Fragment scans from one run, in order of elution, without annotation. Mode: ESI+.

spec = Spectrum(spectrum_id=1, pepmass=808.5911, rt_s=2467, masses=[92.9642, 97.0627, 123.1173, 146.9808, 184.0729, 206.0546, 226.9503, 330.1548, 337.2794, 430.9223, 441.2939, 443.2700, 465.2393, 603.5365, 609.4594, 623.5070, 625.4647, 625.5188, 626.5202, 627.5245, 742.5328, 748.5173, 749.5093, 750.5105, 751.5180, 782.5620, 808.5806], heights=[41, 29, 31, 489, 929, 28, 93, 32, 36, 39, 46, 36, 41, 57, 31, 28, 52, 450, 122, 78, 42, 33, 536, 148, 48, 34, 1000])

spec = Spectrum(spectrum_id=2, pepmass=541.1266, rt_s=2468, masses=[148.0683, 163.1122, 167.0536, 197.9760, 200.9411, 227.0431, 265.9599, 273.1731, 301.0518, 301.0760, 391.2236, 401.2692, 450.1024, 460.1204, 470.5376, 497.3021, 520.3603, 539.2231, 539.3610, 539.4262, 541.1188], heights=[30, 33, 29, 42, 29, 30, 33, 21, 50, 38, 32, 26, 30, 29, 32, 21, 35, 24, 30, 45, 1000])

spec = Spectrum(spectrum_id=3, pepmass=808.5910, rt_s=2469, masses=[144.1179, 146.9812, 164.0068, 164.9908, 166.0736, 184.0729, 185.0767, 226.9522, 255.7233, 326.1896, 337.2686, 362.2747, 465.2396, 470.2791, 506.3561, 524.3104, 526.3339, 603.5349, 604.5386, 623.4944, 625.5204, 626.5186, 627.5178, 646.4227, 667.5962, 741.5392, 742.5430, 747.4965, 749.5123, 750.5125, 750.6599, 751.5138, 782.5590, 782.6257, 806.5613, 808.5848], heights=[33, 535, 32, 32, 38, 884, 43, 103, 39, 35, 113, 32, 49, 32, 39, 48, 38, 120, 36, 38, 332, 165, 45, 33, 45, 39, 59, 36, 522, 249, 32, 96, 41, 33, 45, 1000])

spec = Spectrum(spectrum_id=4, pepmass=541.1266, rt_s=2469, masses=[122.1025, 153.0522, 299.0615, 299.1818, 299.2059, 301.0471, 308.1443, 326.9549, 355.0571, 400.1974, 406.2978, 484.2733, 485.2582, 501.3212, 538.3769, 539.2202, 541.1209], heights=[43, 48, 53, 48, 48, 32, 46, 43, 43, 50, 43, 46, 46, 34, 53, 43, 1000])

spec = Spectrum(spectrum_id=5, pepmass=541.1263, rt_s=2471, masses=[150.1344, 171.1151, 176.9929, 178.1003, 226.9594, 226.9804, 265.9736, 281.1000, 300.0697, 301.0562, 313.3206, 471.3490, 473.2977, 475.3935, 483.2457, 504.3314, 504.8361, 505.9177, 538.3981, 539.2344, 541.1202], heights=[28, 23, 22, 37, 22, 29, 27, 27, 24, 22, 24, 22, 27, 24, 22, 22, 23, 23, 20, 17, 1000])

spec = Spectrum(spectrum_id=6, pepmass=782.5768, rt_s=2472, masses=[146.9821, 184.0734, 185.0757, 577.5235, 599.4970, 600.5039, 723.4905, 724.4959, 782.5671], heights=[126, 1000, 47, 33, 57, 33, 94, 36, 107])

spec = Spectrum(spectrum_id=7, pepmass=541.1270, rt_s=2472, masses=[74.0028, 125.0508, 200.9483, 270.0768, 270.9760, 295.1103, 296.1529, 335.1008, 365.0844, 417.0377, 418.0351, 497.2970, 504.3179, 538.3996, 539.3378, 539.3843, 541.1221], heights=[30, 30, 35, 33, 36, 33, 41, 35, 30, 30, 36, 30, 30, 51, 23, 38, 1000])

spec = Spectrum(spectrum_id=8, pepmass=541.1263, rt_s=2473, masses=[129.9875, 153.0029, 167.0639, 197.9621, 239.1289, 300.0581, 301.0576, 311.1704, 414.3400, 441.9358, 488.7944, 498.2923, 538.4100, 541.1206], heights=[32, 26, 26, 23, 23, 33, 52, 27, 23, 23, 25, 19, 17, 1000])

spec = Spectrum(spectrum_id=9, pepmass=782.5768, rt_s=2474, masses=[146.9810, 184.0735, 185.0755, 599.4986, 600.5036, 723.4926, 724.5023, 782.5667], heights=[109, 1000, 31, 62, 36, 80, 38, 124])

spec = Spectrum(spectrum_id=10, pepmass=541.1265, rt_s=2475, masses=[200.9515, 223.0585, 252.1685, 264.2598, 299.1936, 300.0684, 301.0565, 302.0614, 417.0396, 434.9503, 476.3343, 504.8288, 538.3870, 538.4219, 539.3616, 541.1215], heights=[18, 24, 21, 24, 18, 26, 60, 18, 20, 25, 20, 25, 17, 16, 18, 1000])

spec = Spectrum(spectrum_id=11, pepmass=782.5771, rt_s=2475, masses=[124.9999, 146.9824, 184.0732, 185.0754, 325.2197, 337.2715, 393.2949, 599.5004, 600.5025, 723.4967, 724.4915, 782.5723], heights=[31, 173, 1000, 37, 37, 55, 33, 67, 39, 79, 33, 114])

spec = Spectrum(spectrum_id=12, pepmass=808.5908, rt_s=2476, masses=[135.1193, 146.9811, 164.9917, 184.0730, 185.0879, 186.1166, 206.0531, 336.2449, 336.9416, 338.2761, 339.2900, 362.3396, 362.9265, 393.3032, 435.1644, 437.1845, 465.2418, 502.3382, 507.3859, 524.3163, 603.5325, 604.5117, 604.5434, 625.5161, 626.5182, 742.5358, 749.4198, 749.5120, 750.5106, 751.5151, 752.5365, 780.7864, 783.5554, 805.5544, 806.6105, 808.5837], heights=[24, 365, 35, 540, 26, 25, 24, 29, 24, 40, 25, 25, 33, 65, 29, 24, 36, 32, 32, 35, 105, 35, 41, 300, 99, 49, 34, 461, 180, 63, 44, 28, 25, 40, 33, 1000])

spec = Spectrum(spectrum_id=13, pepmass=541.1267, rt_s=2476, masses=[134.9970, 147.0759, 151.0372, 239.1722, 250.2434, 287.0008, 299.0593, 333.2004, 359.0433, 423.3571, 458.1103, 477.4725, 500.2858, 532.9719, 539.4726, 541.1210], heights=[14, 19, 19, 16, 17, 19, 25, 19, 18, 16, 19, 19, 16, 16, 16, 1000])

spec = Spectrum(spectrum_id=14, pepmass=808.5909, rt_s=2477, masses=[101.0977, 146.9825, 147.0107, 147.9862, 148.9868, 184.0730, 185.0729, 225.8436, 265.9595, 337.2603, 359.2605, 362.9301, 365.1386, 419.3330, 430.9214, 443.2537, 447.3442, 461.1770, 465.2374, 524.3154, 603.5320, 604.5344, 623.4983, 625.5151, 626.5263, 628.5654, 742.5284, 742.5473, 743.5402, 749.3140, 749.5105, 750.5134, 751.5228, 765.5228, 806.5769, 808.5827], heights=[39, 649, 30, 64, 44, 622, 51, 33, 30, 30, 28, 46, 41, 28, 41, 28, 35, 32, 81, 55, 113, 30, 30, 385, 170, 35, 55, 54, 37, 30, 522, 428, 65, 29, 29, 1000])

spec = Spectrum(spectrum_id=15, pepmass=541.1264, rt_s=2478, masses=[135.1123, 148.0660, 167.0564, 225.0376, 243.1673, 281.0600, 299.1935, 300.0539, 301.0535, 325.2173, 326.6747, 397.3708, 435.2866, 438.8279, 495.8043, 497.3002, 538.3940, 541.1214], heights=[22, 20, 18, 21, 21, 31, 12, 14, 30, 19, 22, 18, 18, 18, 21, 21, 13, 1000])

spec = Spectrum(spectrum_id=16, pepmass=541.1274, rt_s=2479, masses=[129.9888, 132.9830, 135.0013, 135.0175, 152.0502, 167.0562, 200.9481, 202.0446, 226.9533, 240.0983, 282.0406, 282.1408, 285.1358, 287.1891, 299.1991, 300.0691, 303.2048, 356.0654, 360.0268, 387.2855, 403.2536, 474.3404, 480.7618, 483.0794, 504.8268, 518.2310, 527.3270, 537.5710, 539.4050, 541.1203], heights=[24, 20, 20, 18, 20, 18, 20, 20, 26, 18, 17, 19, 16, 16, 11, 13, 18, 17, 16, 16, 18, 16, 16, 18, 18, 20, 20, 18, 29, 1000])

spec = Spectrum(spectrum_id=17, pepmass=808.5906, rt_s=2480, masses=[125.0036, 146.9809, 147.9872, 148.9794, 158.9646, 184.0724, 185.0793, 226.1873, 245.2364, 250.1615, 325.2093, 337.2750, 362.9293, 422.3387, 461.1902, 465.2338, 524.3085, 526.3217, 562.4356, 603.5231, 604.5344, 625.5169, 626.5214, 627.5191, 628.5347, 742.5515, 743.5241, 747.4991, 748.4994, 749.5079, 750.5062, 751.5168, 752.5229, 753.5200, 806.5681, 808.5848], heights=[53, 558, 53, 32, 35, 1000, 60, 36, 31, 31, 32, 53, 31, 31, 46, 67, 65, 47, 31, 128, 67, 437, 132, 100, 49, 75, 32, 47, 32, 556, 289, 107, 49, 39, 43, 982])

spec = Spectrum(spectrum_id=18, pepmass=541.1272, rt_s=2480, masses=[135.0035, 149.0668, 197.9678, 207.9655, 222.0294, 260.2579, 269.0062, 283.0466, 301.0568, 314.1975, 339.2810, 345.2173, 504.3261, 525.3476, 535.4483, 538.4131, 541.1215], heights=[18, 17, 20, 20, 16, 17, 18, 18, 19, 16, 16, 17, 14, 17, 20, 18, 1000])

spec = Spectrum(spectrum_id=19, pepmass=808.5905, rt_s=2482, masses=[67.9378, 73.0176, 146.9814, 164.9926, 184.0723, 192.1839, 226.9502, 325.2099, 337.2835, 340.2928, 355.2896, 360.3253, 362.9255, 446.3759, 458.4678, 500.3087, 524.3032, 525.3157, 591.3626, 601.4324, 603.5400, 604.5465, 605.5526, 623.5587, 625.5167, 626.5257, 627.5277, 742.2148, 742.5391, 749.5075, 750.5147, 751.5098, 752.5209, 775.5067, 806.5715, 808.5838], heights=[47, 37, 640, 57, 934, 36, 49, 50, 58, 47, 34, 42, 58, 45, 39, 36, 52, 53, 39, 36, 159, 123, 53, 45, 358, 109, 79, 42, 47, 711, 323, 96, 42, 36, 41, 1000])

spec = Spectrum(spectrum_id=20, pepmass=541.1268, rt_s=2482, masses=[131.9900, 149.0413, 203.0607, 268.1235, 270.2829, 282.0510, 283.0480, 299.0548, 301.0604, 407.2766, 441.2721, 458.2039, 459.7458, 504.3497, 538.1620, 538.3929, 538.5449, 538.9509, 539.2394, 539.3849, 539.4265, 539.5604, 541.1204], heights=[14, 15, 14, 12, 12, 12, 17, 12, 25, 13, 12, 12, 12, 16, 12, 10, 12, 15, 9, 11, 12, 15, 1000])

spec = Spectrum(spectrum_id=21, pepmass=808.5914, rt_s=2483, masses=[124.9975, 144.0129, 146.9815, 147.9838, 161.9085, 165.0810, 184.0728, 185.0699, 226.9506, 337.3065, 381.3809, 465.2368, 467.2519, 468.2637, 502.2130, 506.3501, 506.3875, 524.3176, 525.3226, 529.3519, 603.5276, 604.5311, 605.5645, 610.5452, 625.5164, 626.5193, 627.5229, 628.5452, 743.5370, 747.4752, 749.5082, 750.5118, 751.5149, 752.5108, 782.5760, 808.5867], heights=[36, 43, 656, 36, 43, 38, 789, 38, 76, 40, 35, 60, 51, 49, 40, 43, 35, 38, 36, 35, 79, 36, 36, 35, 436, 198, 67, 55, 36, 70, 534, 393, 135, 48, 52, 1000])

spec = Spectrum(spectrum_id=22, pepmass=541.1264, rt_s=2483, masses=[147.0686, 149.0450, 159.9613, 176.9930, 184.0690, 193.1166, 195.0082, 200.9591, 226.0391, 251.0492, 256.1401, 273.1570, 299.0553, 300.0698, 345.2138, 364.9555, 384.4115, 496.2516, 497.2929, 499.3034, 506.0341, 539.3391, 539.4145, 541.1198], heights=[10, 11, 10, 17, 10, 11, 13, 12, 12, 10, 11, 11, 9, 10, 10, 11, 11, 10, 10, 11, 11, 8, 17, 1000])

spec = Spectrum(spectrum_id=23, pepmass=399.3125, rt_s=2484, masses=[147.0565, 201.1669, 237.1380, 283.2609, 296.2959, 311.3005, 340.3550, 356.9817, 360.2271, 379.3150, 384.3875, 397.3142, 397.4461, 399.3076], heights=[28, 28, 29, 31, 37, 32, 28, 34, 28, 22, 19, 31, 38, 1000])

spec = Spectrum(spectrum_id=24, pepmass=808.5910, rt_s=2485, masses=[98.9858, 109.1044, 124.9996, 146.9819, 147.9846, 158.9617, 165.1601, 184.0722, 227.9459, 264.2664, 361.2786, 362.9335, 415.2188, 430.9192, 465.2404, 504.3307, 506.3470, 529.3562, 603.5330, 604.5198, 605.5537, 623.5071, 625.5150, 626.5173, 627.5231, 695.4980, 742.5418, 743.5441, 747.4823, 749.5078, 749.6967, 750.5157, 751.5140, 752.5204, 806.5864, 808.5859], heights=[31, 32, 32, 605, 79, 31, 32, 781, 31, 31, 44, 76, 32, 39, 51, 45, 60, 32, 87, 46, 39, 39, 423, 167, 45, 32, 51, 68, 45, 513, 32, 267, 120, 76, 58, 1000])

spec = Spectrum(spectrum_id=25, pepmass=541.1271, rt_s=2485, masses=[104.9172, 171.1073, 200.9497, 223.0768, 241.1007, 265.2693, 300.0662, 301.0573, 415.1823, 415.9078, 498.3131, 499.3608, 509.2053, 536.1340, 538.4025, 539.4028, 541.1211], heights=[12, 13, 14, 9, 12, 11, 13, 19, 11, 10, 10, 13, 13, 10, 10, 10, 1000])

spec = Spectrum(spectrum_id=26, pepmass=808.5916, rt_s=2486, masses=[86.0936, 91.9625, 105.0681, 117.0870, 119.0854, 139.8821, 141.1689, 146.9818, 148.9885, 151.1887, 164.9922, 184.0736, 185.0759, 218.1893, 226.9486, 294.9377, 356.2882, 362.9372, 415.1828, 441.0049, 465.2367, 469.2712, 472.3564, 524.3062, 535.9229, 603.5329, 604.5319, 625.5145, 626.5270, 627.5385, 742.5302, 749.5106, 750.5149, 751.5124, 806.5758, 808.5861], heights=[31, 31, 31, 37, 31, 34, 31, 841, 60, 42, 32, 761, 48, 31, 82, 32, 32, 72, 31, 31, 74, 34, 32, 69, 32, 174, 43, 282, 146, 55, 43, 623, 334, 72, 48, 1000])

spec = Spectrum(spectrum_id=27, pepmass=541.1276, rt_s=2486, masses=[65.9129, 134.9969, 149.0403, 158.9622, 173.0766, 239.0893, 264.2732, 283.0393, 285.0198, 300.0528, 310.1197, 365.2901, 513.1300, 517.3405, 518.3992, 525.9317, 537.4035, 538.3908, 538.9926, 539.1534, 541.1212], heights=[10, 8, 10, 10, 10, 8, 8, 6, 8, 10, 9, 8, 8, 8, 11, 8, 7, 7, 8, 8, 1000])

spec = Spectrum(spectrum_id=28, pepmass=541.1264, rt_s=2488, masses=[136.0106, 147.0711, 167.0847, 168.0576, 182.0677, 194.9944, 200.9648, 227.0375, 299.2543, 300.0515, 301.0482, 302.3024, 311.1463, 325.2032, 335.0430, 344.9687, 346.9762, 363.2144, 477.2505, 497.2932, 498.3578, 501.2558, 504.3274, 537.3967, 538.3986, 539.3138, 539.3803, 539.4206, 541.1212], heights=[12, 14, 10, 13, 10, 12, 12, 12, 10, 10, 11, 10, 13, 15, 10, 9, 8, 11, 8, 10, 10, 10, 11, 11, 11, 8, 17, 9, 1000])

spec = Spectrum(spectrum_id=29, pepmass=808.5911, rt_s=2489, masses=[95.0789, 108.0168, 146.9804, 147.9852, 150.8245, 171.8336, 184.0729, 185.0770, 226.9487, 265.9739, 337.2690, 362.9261, 415.2349, 465.2290, 466.2434, 467.2872, 503.3048, 506.3693, 524.2906, 528.3243, 603.5293, 604.5417, 605.5343, 625.5140, 626.5186, 627.5270, 628.5298, 742.5321, 743.3192, 743.5252, 747.4998, 749.5116, 750.5153, 751.5090, 764.5599, 808.5847], heights=[25, 25, 465, 26, 29, 25, 667, 65, 58, 31, 65, 60, 26, 42, 29, 26, 29, 33, 26, 32, 103, 29, 39, 421, 178, 49, 56, 76, 27, 40, 47, 543, 294, 62, 33, 1000])

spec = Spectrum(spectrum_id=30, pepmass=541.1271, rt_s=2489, masses=[129.9892, 147.0034, 149.0401, 149.0570, 150.0466, 159.0924, 198.2391, 226.9539, 240.0891, 273.1797, 299.0590, 301.0556, 344.0030, 346.9667, 347.9673, 415.0566, 445.2900, 470.3048, 478.2803, 487.5513, 497.3016, 511.7341, 533.6968, 538.4011, 538.7860, 539.3283, 539.3818, 541.1199], heights=[8, 10, 7, 9, 7, 7, 8, 8, 7, 8, 9, 6, 8, 9, 8, 8, 7, 8, 9, 8, 8, 10, 8, 22, 8, 6, 7, 1000])

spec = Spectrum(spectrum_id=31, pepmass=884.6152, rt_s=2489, masses=[147.9845, 158.9565, 222.0856, 226.9593, 243.0959, 325.2097, 339.2406, 409.1681, 437.3586, 461.1818, 462.1783, 477.1638, 538.5303, 614.4465, 695.4035, 747.5043, 756.5459, 811.4692, 816.5852, 884.6112], heights=[62, 72, 72, 93, 72, 69, 72, 69, 76, 65, 72, 45, 72, 65, 79, 110, 76, 97, 72, 1000])

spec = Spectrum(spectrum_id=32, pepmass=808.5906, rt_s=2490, masses=[86.0972, 106.8608, 111.0443, 146.9816, 147.9841, 159.1150, 184.0726, 226.9483, 305.2961, 337.2732, 441.2983, 465.2350, 469.2842, 506.3533, 524.3082, 525.3187, 526.3315, 603.5354, 604.5404, 625.5141, 626.5195, 627.5245, 683.4910, 742.5469, 743.5429, 749.5071, 750.5142, 751.5148, 752.5379, 804.6328, 805.5987, 806.4708, 806.5800, 808.5853], heights=[58, 29, 31, 504, 38, 27, 576, 46, 29, 41, 31, 59, 29, 41, 63, 35, 30, 76, 126, 373, 204, 47, 29, 31, 41, 571, 280, 132, 35, 46, 34, 30, 46, 1000])

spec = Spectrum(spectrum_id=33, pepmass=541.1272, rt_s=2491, masses=[123.0424, 141.0837, 158.9646, 167.0548, 200.9525, 221.9717, 226.0506, 229.0278, 246.1371, 265.2693, 281.0367, 283.0467, 284.0577, 300.0603, 301.0647, 339.1616, 341.1953, 353.2350, 418.0490, 509.7484, 537.6014, 538.4060, 538.9170, 541.1212], heights=[8, 11, 9, 7, 7, 6, 5, 9, 8, 11, 7, 20, 7, 8, 17, 8, 6, 7, 7, 7, 15, 10, 6, 1000])

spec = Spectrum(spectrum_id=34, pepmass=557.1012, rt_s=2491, masses=[149.0231, 226.9528, 295.1514, 325.2152, 356.0619, 381.2604, 415.0204, 420.1761, 491.3525, 499.3076, 500.3314, 554.2520, 554.3644, 555.4109, 557.0988], heights=[417, 1000, 417, 354, 396, 438, 396, 396, 396, 458, 375, 542, 417, 312, 292])

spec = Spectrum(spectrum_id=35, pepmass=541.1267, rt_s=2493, masses=[135.0015, 147.0613, 149.0451, 149.0645, 222.0770, 223.0751, 240.0894, 268.9934, 281.0569, 283.0496, 299.0569, 346.9593, 439.2905, 462.4397, 472.2303, 505.7884, 537.3953, 538.3936, 539.3480, 539.3876, 541.1205], heights=[6, 6, 10, 6, 6, 6, 6, 6, 7, 8, 7, 6, 8, 6, 7, 8, 6, 8, 8, 9, 1000])

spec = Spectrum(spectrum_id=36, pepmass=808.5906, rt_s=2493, masses=[86.0973, 146.9816, 164.0151, 184.0733, 185.0758, 226.9488, 337.2693, 355.2776, 359.0320, 361.2695, 362.9249, 401.9497, 419.3047, 461.1843, 467.2567, 599.4960, 603.5331, 604.5325, 625.5176, 626.4067, 626.5186, 627.5249, 630.6135, 731.5397, 741.5812, 742.4803, 742.5339, 747.4882, 749.5077, 749.6628, 750.5128, 751.5201, 752.5250, 769.7869, 806.5801, 808.5829], heights=[41, 349, 24, 500, 56, 25, 47, 24, 27, 45, 25, 25, 25, 30, 26, 25, 59, 33, 295, 34, 142, 39, 24, 24, 24, 26, 28, 30, 603, 26, 195, 160, 37, 24, 38, 1000])

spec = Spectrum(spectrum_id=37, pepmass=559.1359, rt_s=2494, masses=[104.1054, 194.9972, 226.9486, 270.2503, 283.0569, 287.1939, 357.1359, 393.2914, 489.3315, 500.3439, 513.3281, 556.3724, 557.1025, 557.4211, 559.1296], heights=[47, 49, 54, 52, 54, 133, 52, 47, 49, 47, 47, 47, 111, 52, 1000])

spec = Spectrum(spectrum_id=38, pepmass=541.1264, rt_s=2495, masses=[245.1959, 283.0500, 300.0724, 311.2126, 336.9485, 339.1491, 346.9705, 395.3361, 417.0325, 442.2745, 468.8401, 483.2631, 499.2009, 508.5280, 525.9493, 538.8673, 539.3832, 539.6060, 541.1213], heights=[8, 9, 7, 7, 6, 7, 7, 6, 7, 7, 6, 6, 8, 7, 7, 6, 5, 6, 1000])

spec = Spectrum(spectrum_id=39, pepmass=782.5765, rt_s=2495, masses=[146.9826, 164.0072, 184.0730, 185.0761, 599.5029, 600.5004, 601.5143, 723.4940, 724.4984, 782.5737], heights=[253, 31, 1000, 112, 75, 72, 32, 84, 42, 107])

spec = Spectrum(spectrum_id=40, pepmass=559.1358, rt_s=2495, masses=[146.9673, 216.9194, 226.9549, 272.2572, 287.2061, 288.1973, 299.0699, 301.0589, 325.2065, 415.2755, 425.1257, 441.3008, 499.3075, 559.1321], heights=[50, 45, 42, 52, 52, 47, 66, 50, 52, 55, 58, 52, 58, 1000])

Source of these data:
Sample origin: Homo sapiens
MS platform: maXis
Study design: Sputum samples from people with cystic fibrosis are compared with samples from non-CF (healthy) individuals by LC-MS/MS on a maXis instrument. The design supports a comparison of disease groups.
Material: sputum
Clinical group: cystic fibrosis
Method: maXis instrument, HPLC
Dataset: CF sputum HPLC CF v non-CF maxis
